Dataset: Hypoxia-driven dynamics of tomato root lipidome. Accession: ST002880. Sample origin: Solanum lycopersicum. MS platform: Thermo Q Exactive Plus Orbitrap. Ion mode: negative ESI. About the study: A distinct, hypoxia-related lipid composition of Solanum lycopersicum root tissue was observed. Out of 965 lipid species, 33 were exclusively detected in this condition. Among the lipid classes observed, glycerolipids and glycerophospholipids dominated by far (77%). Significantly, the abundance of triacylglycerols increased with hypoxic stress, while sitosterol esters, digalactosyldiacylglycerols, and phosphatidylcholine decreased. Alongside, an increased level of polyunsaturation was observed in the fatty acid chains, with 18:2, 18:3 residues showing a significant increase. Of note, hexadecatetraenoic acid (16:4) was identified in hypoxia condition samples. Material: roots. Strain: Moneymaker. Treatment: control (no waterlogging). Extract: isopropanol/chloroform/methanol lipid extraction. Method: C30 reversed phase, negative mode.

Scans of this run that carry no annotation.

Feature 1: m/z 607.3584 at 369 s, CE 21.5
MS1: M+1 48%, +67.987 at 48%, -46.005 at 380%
(112.984,12)
(163.033,100)
(213.758,11)
(443.909,12)
(516.557,12)
(561.352,30)

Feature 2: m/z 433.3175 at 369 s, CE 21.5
(74.101,63)
(85.066,60)
(307.725,69)
(388.987,100)

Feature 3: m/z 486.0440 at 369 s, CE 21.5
(100.932,29)
(101.932,22)
(111.080,39)
(115.919,63)
(116.920,18)
(125.096,17)
(158.974,100)
(159.975,58)
(163.032,49)
(229.108,23)
(241.217,21)
(247.119,49)
(255.232,41)
(305.781,17)

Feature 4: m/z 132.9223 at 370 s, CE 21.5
(100.932,10)
(115.919,100)
(116.920,5)
(132.922,17)

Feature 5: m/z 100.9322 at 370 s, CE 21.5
(99.924,25)
(100.901,1)
(100.925,21)
(100.932,100)
(100.966,1)

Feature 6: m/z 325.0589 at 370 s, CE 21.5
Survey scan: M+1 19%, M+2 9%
(161.017,1)
(162.025,29)
(163.032,15)
(325.059,100)

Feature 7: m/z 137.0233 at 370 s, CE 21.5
(69.987,35)
(69.991,22)
(93.033,100)
(108.020,8)
(137.023,76)

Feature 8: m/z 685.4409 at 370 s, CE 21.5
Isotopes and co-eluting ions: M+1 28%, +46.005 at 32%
(163.033,100)
(685.438,5)

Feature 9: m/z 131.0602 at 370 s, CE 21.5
(54.072,2)
(68.053,2)
(69.071,28)
(69.076,15)
(79.041,2)
(85.064,4)
(87.044,9)
(98.938,4)
(99.924,18)
(113.925,70)
(131.060,100)

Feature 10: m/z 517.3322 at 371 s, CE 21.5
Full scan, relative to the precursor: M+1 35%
(68.963,29)
(163.112,1)
(169.191,1)
(179.108,1)
(366.149,1)
(510.764,1)
(517.333,100)

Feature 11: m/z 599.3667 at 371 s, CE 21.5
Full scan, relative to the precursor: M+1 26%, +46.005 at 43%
(158.974,2)
(163.033,100)
(337.058,2)
(599.370,5)

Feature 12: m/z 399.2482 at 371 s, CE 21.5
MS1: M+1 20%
(65.906,2)
(69.099,9)
(69.103,44)
(115.919,3)
(147.055,4)
(162.027,3)
(163.033,47)
(281.786,4)
(337.265,3)
(371.252,21)
(399.248,100)
